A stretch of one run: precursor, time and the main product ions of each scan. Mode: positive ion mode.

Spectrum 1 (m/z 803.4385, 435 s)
104.0737 <20> / 184.0505 <34> / 367.1774 <32> / 368.1791 <7> / 399.2063 <148> / 400.2103 <40>
401.2153 <7> / 427.2033 <47> / 428.2056 <13> / 699.4334 <13> / 741.4003 <5> / 743.4156 <216>
744.4185 <109> / 745.4262 <26> / 746.4295 <9> / 800.6059 <66> / 801.4207 <8> / 801.6133 <34>
803.4385 <999>

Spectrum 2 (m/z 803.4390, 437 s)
104.0743 <9> / 184.0508 <12> / 367.1785 <30> / 368.1869 <6> / 399.2065 <139> / 400.2104 <40>
401.2139 <7> / 427.2016 <31> / 428.2075 <10> / 699.4274 <15> / 700.4272 <6> / 743.4164 <312>
744.4197 <152> / 745.4225 <46> / 746.4280 <10> / 800.6063 <27> / 801.6081 <21> / 803.4385 <999>

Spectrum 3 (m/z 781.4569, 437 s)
184.0505 <142> / 239.1619 <169> / 257.1740 <238> / 267.1584 <232> / 285.1696 <457> / 286.1717 <136>
295.1548 <358> / 313.1677 <999> / 314.1699 <269> / 327.1834 <116> / 345.1951 <412> / 346.1979 <97>
579.3492 <225> / 580.3494 <97> / 597.3567 <119> / 607.3384 <203> / 608.3458 <117> / 611.3731 <143>
625.3519 <120> / 626.3600 <110> / 639.3689 <200> / 657.3782 <158>

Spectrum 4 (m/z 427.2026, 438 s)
90.9411 <30> / 105.0371 <35> / 107.0541 <29> / 121.0341 <25> / 121.0734 <38> / 124.9716 <27>
145.0739 <57> / 147.0921 <23> / 151.0478 <26> / 157.0746 <25> / 191.0841 <44> / 239.1629 <104>
267.1593 <79> / 295.1627 <36> / 341.1741 <23> / 367.1786 <999> / 368.1805 <200> / 369.1961 <31>
385.1985 <24> / 395.1748 <29> / 424.2921 <24> / 427.2014 <962>

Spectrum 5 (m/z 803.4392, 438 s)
104.0740 <34> / 132.0732 <27> / 184.0504 <54> / 185.0577 <8> / 367.1796 <70> / 368.1816 <28>
385.1915 <17> / 399.2055 <242> / 400.2084 <64> / 401.2135 <25> / 427.2002 <112> / 428.2049 <23>
699.4250 <22> / 700.4303 <10> / 743.4149 <315> / 744.4225 <163> / 745.4277 <46> / 746.4352 <16>
800.6072 <119> / 801.4183 <11> / 801.6132 <99> / 803.4385 <999>

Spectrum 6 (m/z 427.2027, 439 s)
81.0330 <21> / 97.0673 <29> / 104.0743 <21> / 131.0562 <32> / 135.0519 <21> / 145.0721 <27>
149.0709 <21> / 155.0594 <21> / 161.0700 <23> / 183.0909 <22> / 197.1087 <19> / 199.1268 <24>
203.0863 <28> / 267.1596 <23> / 295.1577 <18> / 359.1797 <25> / 367.1787 <999> / 368.1808 <257>
369.1875 <51> / 385.1828 <34> / 407.3564 <20> / 427.2019 <910>

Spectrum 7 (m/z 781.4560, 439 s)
184.0504 <729> / 239.1636 <354> / 257.1731 <410> / 267.1571 <351> / 285.1707 <418> / 295.1572 <404>
313.1680 <923> / 314.1718 <234> / 345.1946 <425> / 367.1815 <194> / 427.2025 <999> / 428.2037 <238>
551.3467 <215> / 579.3442 <330> / 580.3472 <204> / 597.3585 <373> / 607.3414 <377> / 625.3587 <283>
630.3878 <182> / 639.3621 <275> / 657.3779 <267> / 781.4490 <493>

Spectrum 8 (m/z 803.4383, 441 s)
104.0750 <51> / 132.0725 <14> / 184.0498 <87> / 186.0523 <15> / 367.1795 <83> / 368.1845 <27>
385.1880 <31> / 399.2068 <246> / 400.2076 <53> / 401.2220 <27> / 427.2011 <102> / 428.2072 <30>
699.4254 <25> / 700.4294 <19> / 743.4182 <300> / 744.4197 <160> / 745.4255 <54> / 746.4337 <15>
800.6082 <216> / 801.4297 <27> / 801.6129 <144> / 803.4386 <999>

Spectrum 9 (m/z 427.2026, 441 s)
81.0336 <32> / 91.0183 <25> / 97.0674 <22> / 121.0708 <19> / 133.0748 <44> / 151.0470 <19>
159.0906 <21> / 161.1043 <22> / 165.0673 <22> / 171.0900 <31> / 199.1264 <29> / 203.0809 <33>
239.1596 <31> / 243.1220 <25> / 257.1778 <19> / 335.1494 <25> / 341.1732 <27> / 367.1775 <772>
368.1822 <178> / 369.1826 <22> / 385.1807 <30> / 427.2028 <999>

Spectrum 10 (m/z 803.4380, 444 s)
104.0753 <18> / 184.0496 <60> / 367.1770 <92> / 368.1841 <25> / 385.1887 <9> / 399.2062 <312>
400.2110 <75> / 401.2179 <16> / 427.2026 <145> / 428.2048 <34> / 430.3264 <10> / 499.3554 <66>
500.3607 <32> / 699.4254 <32> / 700.4274 <16> / 743.4167 <256> / 744.4183 <116> / 745.4221 <32>
746.4302 <9> / 800.6077 <117> / 801.6111 <79> / 803.4382 <999>

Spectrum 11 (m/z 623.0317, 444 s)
289.9270 <44> / 331.9424 <110> / 351.9498 <64> / 353.9470 <39> / 373.9572 <38> / 393.9619 <184>
413.9697 <119> / 415.9661 <105> / 455.9827 <147> / 457.9797 <60> / 475.9878 <166> / 477.9850 <273>
540.0038 <844> / 541.0062 <89> / 558.0161 <249> / 623.0319 <999>

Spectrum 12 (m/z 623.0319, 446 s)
289.9285 <50> / 331.9429 <76> / 351.9492 <51> / 393.9637 <139> / 413.9702 <98> / 415.9660 <93>
455.9818 <137> / 457.9797 <38> / 475.9888 <160> / 477.9839 <270> / 540.0043 <729> / 541.0046 <101>
558.0146 <224> / 623.0318 <999>

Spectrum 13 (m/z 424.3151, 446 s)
109.0184 <9> / 136.0448 <61> / 137.0513 <11> / 150.0620 <51> / 178.0975 <21> / 206.1310 <19>
220.1475 <32> / 248.1817 <12> / 276.2146 <12> / 290.2307 <12> / 346.2987 <19> / 360.3139 <140>
361.3164 <38> / 367.1783 <19> / 409.2904 <32> / 410.2983 <6> / 424.3152 <999>

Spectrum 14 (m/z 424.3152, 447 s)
109.0184 <13> / 136.0450 <70> / 137.0504 <10> / 150.0624 <53> / 178.0971 <26> / 206.1299 <19>
220.1479 <35> / 248.1803 <14> / 276.2147 <8> / 290.2312 <15> / 318.2636 <5> / 346.2971 <16>
347.3045 <5> / 360.3136 <149> / 361.3166 <38> / 362.3201 <6> / 367.1774 <9> / 409.2920 <23>
410.2964 <6> / 422.2972 <6> / 424.3148 <999>

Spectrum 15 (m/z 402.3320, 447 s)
108.0157 <111> / 320.3178 <18> / 338.3306 <999> / 339.3341 <208> / 340.3380 <24>

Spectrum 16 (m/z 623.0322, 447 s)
289.9284 <42> / 331.9420 <88> / 351.9509 <60> / 353.9463 <38> / 393.9619 <156> / 413.9705 <105>
415.9647 <92> / 455.9808 <131> / 457.9769 <45> / 475.9880 <179> / 477.9841 <296> / 540.0043 <779>
541.0077 <96> / 558.0145 <254> / 623.0317 <999>

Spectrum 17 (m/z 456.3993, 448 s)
71.0479 <22> / 83.0500 <14> / 84.9927 <659> / 85.9962 <32> / 86.9985 <16> / 95.0515 <12>
97.0677 <13> / 104.0745 <12> / 129.0475 <9> / 144.0739 <115> / 145.0746 <13> / 147.0871 <15>
159.0931 <11> / 253.1760 <10> / 295.2900 <23> / 313.2987 <21> / 314.2990 <11> / 392.8030 <20>
397.3228 <225> / 398.3245 <42> / 454.2930 <18> / 456.3991 <999>

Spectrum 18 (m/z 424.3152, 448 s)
109.0186 <13> / 136.0452 <74> / 137.0505 <11> / 150.0627 <54> / 165.0867 <5> / 169.0448 <7>
178.0969 <29> / 206.1309 <22> / 220.1482 <30> / 234.1635 <5> / 248.1804 <14> / 276.2144 <6>
290.2305 <11> / 346.2981 <20> / 360.3143 <146> / 361.3163 <31> / 367.1784 <25> / 409.2904 <26>
410.2936 <9> / 422.3020 <9> / 424.3148 <999>

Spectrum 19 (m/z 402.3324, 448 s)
108.0157 <115> / 151.0485 <65> / 320.3167 <15> / 338.3308 <999> / 339.3341 <213> / 340.3377 <30>

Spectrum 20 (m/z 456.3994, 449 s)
71.0479 <9> / 81.0331 <10> / 84.9931 <740> / 85.0639 <11> / 85.9961 <39> / 95.0525 <9>
109.0692 <18> / 123.0869 <13> / 129.0484 <10> / 133.0715 <14> / 144.0751 <107> / 145.0778 <16>
215.1600 <9> / 264.2507 <20> / 277.2782 <9> / 295.2845 <43> / 313.2970 <25> / 377.2913 <10>
392.8040 <12> / 397.3213 <167> / 398.3264 <51> / 456.3981 <999>

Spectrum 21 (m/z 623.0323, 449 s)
289.9290 <42> / 331.9435 <97> / 333.9380 <37> / 351.9491 <69> / 393.9617 <166> / 395.9579 <37>
413.9695 <99> / 415.9646 <97> / 455.9826 <152> / 457.9781 <57> / 475.9879 <164> / 477.9843 <325>
540.0035 <872> / 541.0053 <105> / 558.0137 <277> / 623.0316 <999>

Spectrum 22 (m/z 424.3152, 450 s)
109.0196 <25> / 109.0690 <20> / 136.0447 <88> / 145.0714 <9> / 150.0634 <52> / 178.0958 <11>
183.0947 <18> / 197.1126 <13> / 206.1348 <12> / 220.1479 <34> / 239.1618 <9> / 285.1688 <12>
346.2996 <25> / 360.3114 <139> / 361.3176 <36> / 362.3215 <12> / 367.1783 <153> / 368.1813 <18>
409.2958 <22> / 410.2940 <11> / 422.3001 <10> / 424.3143 <999>

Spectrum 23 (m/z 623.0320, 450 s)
289.9302 <61> / 331.9409 <76> / 351.9484 <74> / 393.9627 <144> / 413.9691 <124> / 415.9644 <126>
455.9821 <161> / 457.9782 <60> / 475.9888 <200> / 477.9853 <367> / 478.9802 <37> / 540.0038 <887>
541.0069 <95> / 558.0151 <279> / 623.0311 <999>

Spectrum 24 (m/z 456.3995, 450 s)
71.0471 <25> / 81.0342 <26> / 84.9930 <695> / 85.9963 <38> / 95.0514 <24> / 97.0681 <39>
144.0757 <91> / 145.0808 <21> / 146.9707 <18> / 161.1077 <19> / 295.2848 <39> / 307.1442 <24>
331.3051 <16> / 332.0222 <22> / 378.2744 <17> / 397.3226 <116> / 398.3269 <86> / 445.2245 <23>
456.3985 <999>

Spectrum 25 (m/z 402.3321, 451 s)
95.0521 <22> / 104.0736 <33> / 108.0158 <170> / 119.0183 <24> / 121.0344 <36> / 151.0488 <175>
169.0761 <37> / 171.0899 <22> / 183.0931 <51> / 185.1091 <20> / 197.1064 <23> / 239.1605 <51>
295.1564 <26> / 313.1680 <55> / 338.3310 <999> / 339.3326 <207> / 340.3405 <45> / 343.1821 <78>
344.1828 <29> / 361.1946 <66> / 399.2045 <25> / 400.2103 <59>

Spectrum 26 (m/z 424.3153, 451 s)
95.0006 <15> / 136.0449 <83> / 150.0641 <43> / 159.0914 <20> / 161.1089 <15> / 178.0983 <42>
206.1301 <43> / 220.1505 <44> / 221.1531 <20> / 248.1806 <33> / 276.2118 <17> / 290.2288 <16>
295.1519 <17> / 343.1910 <16> / 346.2995 <16> / 360.3126 <147> / 361.1928 <17> / 361.3214 <39>
367.1777 <322> / 368.1797 <26> / 409.2926 <65> / 424.3148 <999>

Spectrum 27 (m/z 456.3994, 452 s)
84.9930 <470> / 95.0511 <67> / 109.0675 <62> / 162.9906 <73> / 184.0499 <65> / 350.0294 <78>
378.2992 <53> / 397.3214 <114> / 398.3217 <42> / 423.3058 <47> / 456.3996 <999>

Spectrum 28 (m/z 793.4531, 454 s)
86.0613 <17> / 124.9706 <16> / 146.9552 <33> / 184.0506 <999> / 185.0547 <44> / 385.1902 <63>
386.1944 <49> / 387.1994 <12> / 445.2148 <251> / 446.2199 <49> / 447.2208 <22> / 585.5252 <20>
607.5100 <30> / 608.5040 <15> / 731.5022 <67> / 732.5035 <34> / 733.5046 <26> / 790.4541 <15>
790.5797 <54> / 791.4579 <23> / 791.5780 <43> / 793.4534 <464>

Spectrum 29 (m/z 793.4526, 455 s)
86.0598 <10> / 124.9695 <14> / 146.9543 <36> / 184.0506 <779> / 185.0536 <28> / 371.2090 <11>
385.1885 <80> / 386.1960 <30> / 428.2017 <10> / 445.2136 <484> / 446.2185 <146> / 447.2195 <30>
585.5195 <10> / 586.5302 <11> / 607.5054 <28> / 608.5122 <11> / 731.5000 <64> / 732.5054 <41>
733.5090 <11> / 790.5734 <33> / 791.5766 <26> / 793.4539 <999>

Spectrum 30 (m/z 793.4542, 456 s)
86.0602 <10> / 124.9700 <17> / 146.9554 <23> / 184.0508 <562> / 185.0533 <37> / 367.1808 <12>
385.1898 <90> / 386.1928 <57> / 427.2003 <22> / 428.2074 <12> / 445.2147 <549> / 446.2176 <136>
447.2228 <21> / 585.5217 <11> / 607.5034 <13> / 608.5090 <13> / 731.5026 <40> / 732.5095 <26>
733.5114 <14> / 790.5748 <20> / 791.5797 <14> / 793.4541 <999>

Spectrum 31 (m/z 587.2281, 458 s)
455.2170 <43> / 456.2219 <32> / 481.1978 <25> / 482.2057 <43> / 483.2124 <125> / 484.2195 <73>
485.2226 <39> / 496.1834 <22> / 499.2117 <21> / 500.2154 <28> / 501.2236 <16> / 511.2084 <120>
512.2128 <60> / 513.2178 <25> / 514.2338 <19> / 527.2034 <89> / 528.2078 <48> / 529.2196 <20>
543.2365 <121> / 544.2387 <50> / 545.2432 <25> / 587.2272 <999>

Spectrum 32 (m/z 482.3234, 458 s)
136.0420 <24> / 139.9863 <36> / 163.0872 <19> / 184.0498 <19> / 194.0575 <74> / 194.0986 <23>
236.1100 <64> / 278.1566 <34> / 360.3143 <173> / 361.3206 <64> / 376.3093 <112> / 377.3040 <36>
404.3015 <28> / 418.3226 <350> / 419.3244 <98> / 422.3027 <20> / 423.3043 <24> / 467.2916 <21>
468.3033 <21> / 469.2989 <23> / 480.5479 <33> / 482.3221 <999>

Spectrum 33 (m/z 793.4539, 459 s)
86.0601 <18> / 124.9705 <15> / 146.9552 <34> / 184.0504 <999> / 185.0542 <59> / 367.1804 <16>
371.2106 <19> / 385.1895 <79> / 386.1928 <44> / 387.2029 <22> / 445.2140 <389> / 446.2152 <117>
447.2252 <15> / 607.5048 <36> / 608.5038 <20> / 731.5002 <81> / 732.5057 <53> / 733.5095 <19>
790.5750 <44> / 791.4584 <21> / 791.5812 <33> / 793.4545 <632>

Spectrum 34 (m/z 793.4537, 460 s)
146.9552 <30> / 184.0507 <791> / 185.0536 <40> / 367.1782 <21> / 371.2080 <52> / 372.2149 <13>
385.1897 <172> / 386.1945 <94> / 387.2005 <28> / 427.2007 <16> / 445.2144 <743> / 446.2173 <199>
447.2224 <28> / 607.5055 <14> / 731.5011 <58> / 732.5070 <26> / 733.5085 <16> / 790.4550 <15>
790.5674 <30> / 791.4770 <18> / 791.5757 <22> / 793.4534 <999>

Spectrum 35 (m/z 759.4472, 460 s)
184.0506 <87> / 353.1942 <13> / 355.2156 <84> / 367.1781 <99> / 368.1769 <20> / 369.1949 <13>
371.2101 <18> / 385.1907 <21> / 413.1860 <65> / 426.1974 <21> / 427.2002 <78> / 428.2063 <31>
655.4367 <34> / 656.4377 <17> / 697.4067 <35> / 698.4190 <25> / 699.4256 <388> / 700.4281 <210>
701.4337 <60> / 703.4625 <12> / 757.4338 <92> / 759.4478 <999>

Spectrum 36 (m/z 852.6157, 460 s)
85.0654 <37> / 113.1021 <40> / 141.1354 <50> / 169.1717 <50> / 184.0508 <143> / 253.2704 <48>
301.2004 <37> / 331.2067 <90> / 332.2057 <51> / 407.1779 <38> / 415.3136 <38> / 425.2943 <57>
428.3089 <82> / 445.2127 <328> / 446.2189 <97> / 665.5881 <94> / 667.6039 <999> / 668.6073 <550>
669.6138 <146> / 849.5911 <63> / 850.6085 <51> / 852.6123 <153>

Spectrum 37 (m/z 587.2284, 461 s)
313.1924 <35> / 421.2475 <38> / 455.2172 <38> / 456.2247 <36> / 481.2021 <23> / 482.2100 <62>
483.2092 <109> / 484.2161 <124> / 485.2359 <27> / 487.2106 <45> / 499.2132 <28> / 500.2098 <38>
511.2096 <129> / 512.2175 <87> / 527.1998 <91> / 528.2107 <56> / 543.2365 <120> / 544.2394 <41>
545.2216 <22> / 558.0151 <34> / 584.4946 <28> / 587.2280 <999>

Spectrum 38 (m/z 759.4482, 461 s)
184.0504 <96> / 355.2144 <120> / 356.2189 <27> / 359.2098 <31> / 367.1782 <109> / 368.1841 <25>
369.1909 <22> / 385.1875 <35> / 399.2034 <23> / 427.2019 <126> / 428.2077 <42> / 429.2120 <13>
655.4340 <37> / 656.4366 <27> / 697.4090 <51> / 698.4176 <19> / 699.4255 <448> / 700.4293 <234>
701.4299 <62> / 757.4339 <116> / 757.5847 <15> / 759.4477 <999>

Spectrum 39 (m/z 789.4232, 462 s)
146.9543 <24> / 184.0499 <107> / 285.1732 <12> / 295.1595 <15> / 313.1661 <12> / 345.1970 <14>
367.1794 <52> / 368.1826 <22> / 371.2116 <11> / 385.1896 <999> / 386.1927 <186> / 387.1987 <36>
427.2029 <110> / 428.2040 <32> / 445.2133 <193> / 446.2183 <31> / 585.5255 <17> / 607.5090 <27>
731.5005 <97> / 732.5098 <34> / 733.5142 <19> / 787.4455 <18>

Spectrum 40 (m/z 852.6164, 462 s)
85.0665 <33> / 99.0839 <23> / 113.1011 <36> / 127.1177 <21> / 141.1379 <22> / 155.1543 <25>
183.1938 <23> / 184.0507 <74> / 309.3004 <19> / 327.3152 <18> / 428.3102 <40> / 445.2143 <999>
446.2172 <309> / 447.2191 <60> / 665.5374 <24> / 665.5898 <26> / 666.5915 <19> / 667.6035 <550>
668.6060 <286> / 669.6118 <78> / 849.5993 <20> / 852.6111 <44>

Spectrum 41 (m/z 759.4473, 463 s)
184.0504 <214> / 261.0931 <26> / 355.2134 <97> / 356.1876 <55> / 356.2180 <35> / 367.1789 <137>
368.1860 <26> / 369.1937 <47> / 385.1905 <67> / 399.2063 <42> / 427.2009 <83> / 428.2076 <103>
429.2104 <29> / 655.4343 <24> / 697.4089 <79> / 698.4078 <33> / 699.4261 <434> / 700.4267 <197>
701.4340 <37> / 757.4327 <147> / 757.5821 <26> / 759.4478 <999>

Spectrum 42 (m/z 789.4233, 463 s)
146.9555 <35> / 184.0508 <90> / 285.1689 <11> / 295.1567 <15> / 345.1921 <12> / 353.1630 <21>
367.1792 <58> / 368.1850 <13> / 385.1898 <999> / 386.1941 <228> / 387.1963 <32> / 427.2034 <91>
428.2020 <26> / 445.2145 <83> / 446.2174 <14> / 585.5237 <21> / 607.5062 <22> / 608.5080 <20>
731.4982 <92> / 732.5065 <38> / 733.5144 <14> / 787.4441 <23>

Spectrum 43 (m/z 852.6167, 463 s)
71.0482 <37> / 85.0663 <70> / 99.0822 <32> / 113.1008 <29> / 155.1549 <37> / 183.1892 <32>
184.0522 <118> / 253.2738 <28> / 327.3134 <29> / 425.2953 <28> / 428.3100 <52> / 429.3113 <31>
445.2140 <999> / 446.2158 <284> / 447.2191 <43> / 665.5916 <63> / 667.6044 <765> / 668.6061 <440>
669.6108 <107> / 849.5906 <46> / 850.6057 <27> / 852.6141 <52>

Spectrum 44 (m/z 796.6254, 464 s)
86.0606 <15> / 104.0748 <21> / 124.9694 <17> / 184.0506 <999> / 185.0534 <74> / 385.1913 <11>
445.2151 <126> / 446.2152 <39> / 793.4537 <293> / 794.4579 <156> / 794.6042 <28> / 796.6254 <62>

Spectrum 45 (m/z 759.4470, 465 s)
184.0508 <123> / 261.0944 <21> / 355.2140 <49> / 356.1842 <27> / 367.1795 <134> / 368.1826 <34>
369.1945 <41> / 385.1910 <25> / 427.2026 <145> / 428.2063 <80> / 429.2148 <25> / 460.2015 <18>
655.4301 <21> / 656.4306 <16> / 697.4092 <86> / 698.4131 <32> / 699.4261 <316> / 700.4296 <151>
701.4302 <45> / 703.4681 <29> / 757.4315 <219> / 759.4470 <999>

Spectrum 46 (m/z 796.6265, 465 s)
104.0744 <26> / 124.9707 <19> / 132.0743 <12> / 184.0508 <999> / 185.0535 <51> / 427.2020 <13>
445.2142 <100> / 446.2201 <26> / 793.4525 <198> / 794.4565 <115> / 794.6054 <27> / 796.6255 <71>

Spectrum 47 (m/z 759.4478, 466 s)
184.0504 <88> / 353.1977 <13> / 355.2139 <89> / 356.1852 <12> / 356.2173 <21> / 367.1786 <153>
368.1832 <38> / 369.1925 <18> / 426.1930 <10> / 427.2037 <127> / 428.2079 <55> / 655.4356 <38>
656.4353 <17> / 697.4106 <68> / 698.4092 <42> / 699.4252 <496> / 700.4291 <241> / 701.4332 <68>
702.4294 <11> / 703.4666 <10> / 757.4327 <137> / 759.4469 <999>

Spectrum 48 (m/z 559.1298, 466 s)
89.0249 <8> / 133.0713 <8> / 177.0880 <8> / 220.9209 <7> / 223.0436 <8> / 225.0261 <7>
225.0459 <9> / 227.0248 <9> / 283.0309 <7> / 294.2976 <7> / 301.0424 <9> / 356.0605 <8>
357.0540 <31> / 503.3472 <15> / 555.5863 <7> / 556.3403 <8> / 559.1292 <999>

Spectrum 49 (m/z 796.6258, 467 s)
86.0606 <20> / 104.0750 <42> / 124.9701 <12> / 132.0724 <12> / 184.0505 <999> / 185.0540 <66>
385.1897 <13> / 445.2135 <220> / 446.2164 <62> / 793.4540 <134> / 794.4567 <90> / 794.6042 <19>
796.6281 <64>

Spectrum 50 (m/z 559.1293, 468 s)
105.0369 <28> / 135.0857 <17> / 223.0429 <16> / 225.0446 <15> / 343.1801 <14> / 355.0602 <17>
357.0601 <29> / 556.3529 <74> / 557.3442 <21> / 559.1290 <999>

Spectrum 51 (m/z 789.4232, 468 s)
146.9552 <34> / 184.0499 <89> / 367.1772 <28> / 368.1869 <10> / 371.2088 <20> / 385.1891 <999>
386.1937 <262> / 387.1970 <42> / 427.2018 <13> / 445.2138 <915> / 446.2157 <125> / 585.5242 <13>
607.5007 <26> / 608.5085 <11> / 731.5012 <77> / 732.5054 <44> / 733.5202 <13> / 787.4416 <21>

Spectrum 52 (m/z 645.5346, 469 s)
95.0524 <83> / 97.0677 <40> / 121.0713 <55> / 126.0032 <45> / 262.2372 <351> / 264.2538 <546>
265.2529 <56> / 280.2476 <312> / 281.2532 <72> / 282.2583 <42> / 500.4786 <514> / 501.4797 <175>
502.4931 <850> / 503.4972 <295> / 504.5059 <96> / 518.4886 <525> / 519.4930 <160> / 520.5056 <929>
521.5099 <319> / 522.5209 <999> / 523.5274 <256> / 524.5259 <50>

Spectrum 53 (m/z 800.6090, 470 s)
86.0598 <19> / 104.0746 <133> / 124.9702 <14> / 132.0733 <42> / 184.0503 <999> / 185.0541 <116>
186.0538 <13> / 399.2082 <41> / 427.2017 <30> / 743.4233 <16> / 759.4504 <12> / 797.6267 <48>
798.6326 <52> / 800.6091 <725>

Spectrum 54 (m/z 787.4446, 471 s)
86.0609 <32> / 146.9552 <71> / 184.0494 <256> / 367.1793 <257> / 368.1821 <58> / 383.2088 <62>
385.1895 <253> / 386.1957 <55> / 427.2008 <131> / 445.2131 <101> / 607.5045 <98> / 623.4045 <84>
624.4122 <36> / 667.3991 <280> / 668.4010 <183> / 683.4277 <50> / 727.4194 <409> / 728.4239 <250>
729.4255 <89> / 731.5002 <240> / 732.5075 <69> / 787.4425 <999>

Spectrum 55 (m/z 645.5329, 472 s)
245.2101 <33> / 256.2482 <40> / 262.2377 <215> / 263.2408 <74> / 264.2521 <602> / 265.2561 <97>
280.2494 <296> / 281.2521 <98> / 334.2990 <32> / 500.4796 <405> / 501.4805 <162> / 502.4951 <610>
503.4969 <251> / 504.5091 <61> / 518.4907 <497> / 519.4952 <111> / 520.5052 <707> / 521.5084 <203>
522.5221 <999> / 523.5245 <279> / 524.5258 <55> / 627.5162 <39>

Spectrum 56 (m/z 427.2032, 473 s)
107.0523 <48> / 131.0583 <39> / 133.0728 <46> / 150.0661 <59> / 157.0779 <42> / 159.0906 <37>
161.1073 <39> / 164.0806 <62> / 165.0674 <37> / 169.0479 <51> / 173.0716 <71> / 177.1361 <40>
183.0973 <48> / 184.0491 <109> / 191.0855 <152> / 203.0849 <60> / 360.3152 <135> / 367.1771 <969>
368.1843 <204> / 424.3144 <912> / 425.3180 <428> / 427.2026 <999>

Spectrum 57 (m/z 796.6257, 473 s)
104.0744 <40> / 124.9710 <18> / 132.0725 <14> / 184.0506 <999> / 185.0541 <68> / 186.0568 <13>
313.2600 <13> / 445.2131 <128> / 446.2183 <38> / 793.4534 <101> / 794.4544 <65> / 794.6121 <13>
796.6247 <74>

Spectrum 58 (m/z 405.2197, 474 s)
121.0340 <118> / 131.0573 <167> / 133.0715 <116> / 145.0723 <140> / 147.0542 <227> / 157.0741 <164>
169.0785 <187> / 171.0921 <169> / 173.0723 <178> / 181.0773 <162> / 183.0937 <293> / 197.1105 <215>
207.0938 <139> / 225.1099 <126> / 239.1615 <459> / 243.1136 <117> / 249.1464 <141> / 267.1583 <373>
285.1736 <110> / 295.1546 <389> / 338.3308 <999> / 339.3319 <391>

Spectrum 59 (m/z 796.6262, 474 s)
86.0605 <15> / 104.0749 <29> / 124.9696 <21> / 132.0738 <13> / 184.0505 <999> / 185.0538 <66>
186.0531 <10> / 427.1990 <10> / 445.2140 <318> / 446.2166 <71> / 447.2189 <16> / 793.4517 <263>
794.4562 <149> / 794.6094 <25> / 796.6208 <59>

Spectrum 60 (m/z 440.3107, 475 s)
95.0478 <17> / 128.9263 <20> / 230.0443 <18> / 264.2489 <18> / 338.3328 <20> / 437.1841 <23>
437.3172 <131> / 438.1985 <18> / 438.3168 <48> / 440.3113 <999>

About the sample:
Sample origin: Sarcophyton glaucum
MS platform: maXis
This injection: latitude and longitude as deposited: 6.98 N, 134.22 E; extract: dichloromethane-methanol (1:1); setting: Peleliu; material: soft coral crude extract; method: C18 reverse phase, ESI positive, maXis; strain: S. glaucum clade F
Project: Sarcophyton coral samples from Palau
MassIVE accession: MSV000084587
